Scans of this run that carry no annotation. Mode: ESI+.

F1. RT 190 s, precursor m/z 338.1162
105.0369; 2544 / 153.0580; 2544 / 167.0757; 2931 / 181.0517; 2931 / 215.0328; 2339
232.0769; 8098 / 233.0775; 4446 / 338.1144; 10000

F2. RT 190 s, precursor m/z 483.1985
149.0629; 527 / 181.0537; 5083 / 182.0566; 851 / 205.0905; 1665 / 206.0963; 421
207.1070; 510 / 239.1357; 468 / 267.1638; 1521 / 281.1400; 434 / 481.2730; 10000

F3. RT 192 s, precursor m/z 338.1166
105.0364; 10000 / 151.0740; 1679 / 215.0280; 2938 / 232.0789; 1879 / 233.0848; 1919
234.0916; 2798 / 244.0268; 1639 / 272.0240; 2200 / 336.1904; 1719 / 338.1169; 8720

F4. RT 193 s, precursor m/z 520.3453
87.0467; 630 / 89.0625; 7549 / 90.0666; 441 / 133.0893; 10000 / 134.0933; 724
177.1168; 3398 / 221.1437; 614 / 265.1491; 668 / 337.1133; 983 / 503.3174; 1946

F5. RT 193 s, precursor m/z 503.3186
87.0465; 1075 / 89.0626; 10000 / 90.0651; 911 / 133.0891; 7915 / 134.0933; 1240
177.1171; 2727 / 181.0536; 864 / 263.1345; 993 / 265.1510; 1992 / 267.1609; 864

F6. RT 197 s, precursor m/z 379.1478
143.0968; 1532 / 151.0435; 995 / 153.0606; 1222 / 179.0745; 3672 / 181.0544; 10000
182.0580; 1730 / 202.1105; 1080 / 207.0715; 5522 / 208.0710; 975 / 241.0912; 925

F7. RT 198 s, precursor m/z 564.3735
87.0473; 528 / 89.0623; 5786 / 133.0897; 10000 / 134.0921; 573 / 177.1167; 4646
221.1449; 739 / 337.1131; 1631 / 547.3455; 2191 / 548.3490; 695 / 564.3746; 439

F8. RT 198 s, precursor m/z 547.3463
89.0619; 6870 / 131.0738; 808 / 133.0892; 8198 / 134.0938; 723 / 177.1163; 3162
233.0842; 1357 / 249.1194; 752 / 307.1630; 752 / 337.1136; 10000 / 338.1152; 1995

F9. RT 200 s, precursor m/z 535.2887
109.1043; 2048 / 135.1203; 3635 / 137.1002; 861 / 151.1514; 728 / 175.1534; 2886
193.1640; 5581 / 194.1676; 740 / 211.1752; 10000 / 212.1786; 1698 / 267.1646; 1377

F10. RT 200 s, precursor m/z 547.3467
133.0895; 1838 / 207.0705; 1292 / 233.0847; 1909 / 267.1642; 8770 / 301.1020; 1333
305.1422; 1895 / 307.1604; 4673 / 319.1145; 3284 / 337.1131; 10000 / 338.1153; 2932

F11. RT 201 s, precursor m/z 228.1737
81.0723; 2688 / 93.0722; 2634 / 95.0884; 3694 / 97.0674; 3818 / 105.0730; 3123
109.0685; 3232 / 109.1044; 10000 / 123.0838; 6738 / 133.1048; 4929 / 151.1160; 8364

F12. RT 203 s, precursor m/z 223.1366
105.0365; 3320 / 105.0714; 1225 / 123.0845; 2385 / 151.0749; 1153 / 162.0357; 2585
185.0517; 1261 / 190.0319; 1967 / 197.0159; 1174 / 215.0285; 1484 / 223.1361; 10000

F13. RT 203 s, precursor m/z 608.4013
89.0624; 5171 / 133.0895; 9170 / 134.0933; 693 / 177.1170; 4314 / 221.1451; 800
267.1635; 10000 / 268.1677; 1335 / 365.1442; 1772 / 591.3745; 2086 / 608.4014; 870

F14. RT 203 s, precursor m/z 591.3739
87.0471; 947 / 89.0620; 7505 / 133.0894; 10000 / 177.1158; 3572 / 267.1636; 3296
275.0971; 1382 / 301.1405; 1159 / 337.1167; 1014 / 346.1219; 1351 / 365.1439; 865

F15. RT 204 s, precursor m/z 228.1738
93.0723; 2512 / 95.0881; 3789 / 97.0674; 2786 / 105.0729; 3220 / 107.0885; 3789
109.1043; 10000 / 123.0837; 7666 / 133.1051; 4993 / 149.1369; 2793 / 151.1161; 7603

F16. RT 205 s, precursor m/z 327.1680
131.0522; 1487 / 133.0687; 1853 / 137.0636; 10000 / 163.0797; 2649 / 203.0652; 4856
229.0806; 4287 / 247.0920; 4746 / 283.1293; 4333 / 301.1411; 7773 / 325.2083; 3940

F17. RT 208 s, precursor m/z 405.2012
105.0352; 539 / 147.0504; 519 / 149.0645; 545 / 161.0650; 1047 / 163.0805; 870
167.0748; 10000 / 168.0774; 1006 / 175.0801; 606 / 193.0910; 1125 / 219.1093; 734

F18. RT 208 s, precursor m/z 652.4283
89.0623; 1895 / 133.0896; 3137 / 177.1170; 1492 / 221.1433; 322 / 337.1136; 10000
338.1164; 1847 / 635.4006; 861 / 652.4286; 479

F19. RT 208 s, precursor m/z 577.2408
167.0736; 543 / 261.1181; 506 / 263.1301; 588 / 265.1487; 1696 / 267.1638; 4480
337.1133; 3657 / 338.1155; 429 / 365.1434; 1707 / 366.1486; 550 / 577.2396; 10000

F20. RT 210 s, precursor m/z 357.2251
105.0365; 8237 / 115.0409; 2410 / 123.1196; 2246 / 143.0983; 5039 / 145.0525; 2498
159.0696; 5454 / 163.0802; 10000 / 202.1135; 7812 / 216.1278; 7637 / 245.0748; 1919

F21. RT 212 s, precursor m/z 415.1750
189.0501; 561 / 209.0543; 512 / 227.0649; 2783 / 245.0765; 8306 / 246.0798; 847
261.0497; 340 / 263.0877; 10000 / 264.0906; 868 / 281.0992; 619 / 415.1759; 836

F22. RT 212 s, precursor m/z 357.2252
105.0364; 7358 / 163.0797; 10000 / 202.1140; 1470 / 207.0572; 1426 / 216.1282; 1862
227.0657; 1421 / 245.0759; 3674 / 251.0884; 1567 / 263.0888; 3450 / 337.1767; 2000

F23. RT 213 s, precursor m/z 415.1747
209.0533; 557 / 227.0656; 2111 / 228.0676; 358 / 245.0763; 8672 / 246.0806; 844
263.0875; 10000 / 264.0926; 873 / 281.0971; 487 / 415.1780; 507

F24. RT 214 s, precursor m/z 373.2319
109.1042; 7153 / 119.0891; 1478 / 133.1049; 1807 / 135.1206; 10000 / 137.0999; 3059
151.1159; 1982 / 151.1525; 2295 / 175.1534; 5293 / 193.1639; 7241 / 211.1748; 6948

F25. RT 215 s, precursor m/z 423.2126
149.0652; 1107 / 167.0750; 10000 / 180.9940; 830 / 183.0690; 734 / 193.0915; 1019
209.0883; 1190 / 233.1209; 620 / 249.1210; 1354 / 265.1487; 629 / 423.2138; 591

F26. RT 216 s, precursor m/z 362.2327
73.0306; 831 / 89.0620; 1652 / 105.0361; 8638 / 107.0527; 3623 / 133.0882; 851
137.0633; 872 / 163.0795; 10000 / 164.0830; 1256 / 177.0102; 1283 / 268.1004; 1007

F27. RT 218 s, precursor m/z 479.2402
107.0524; 10000 / 108.0555; 800 / 133.0677; 2822 / 145.0684; 751 / 147.0854; 1617
149.0637; 1356 / 161.1008; 693 / 187.1170; 3340 / 267.1619; 572 / 281.1609; 1899

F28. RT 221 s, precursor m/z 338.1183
105.0364; 10000 / 149.0639; 2693 / 163.0332; 2761 / 179.0074; 3208 / 197.0174; 4822
215.0288; 9116 / 230.0775; 6348 / 231.0778; 2588 / 267.0620; 3374 / 285.0726; 6113

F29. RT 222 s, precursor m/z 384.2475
105.0370; 8311 / 149.0645; 5269 / 179.0033; 1489 / 197.0171; 3213 / 215.0283; 5986
267.0613; 3545 / 281.1273; 981 / 282.0914; 10000 / 285.0723; 6885 / 371.0926; 1187

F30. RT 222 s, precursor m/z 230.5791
77.0418; 659 / 95.0525; 941 / 105.0374; 10000 / 106.0406; 968 / 149.0648; 5825
150.0681; 823 / 160.9966; 1088 / 179.0076; 2517 / 197.0186; 4719 / 215.0296; 6963

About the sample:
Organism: Homo sapiens
Mass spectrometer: maXis
Preparation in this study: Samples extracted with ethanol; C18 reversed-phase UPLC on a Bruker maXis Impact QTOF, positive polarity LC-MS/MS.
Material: oral cavity swab
Clinical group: healthy late preterm infant
Method: C18 RP-UPLC maXis Impact positive mode
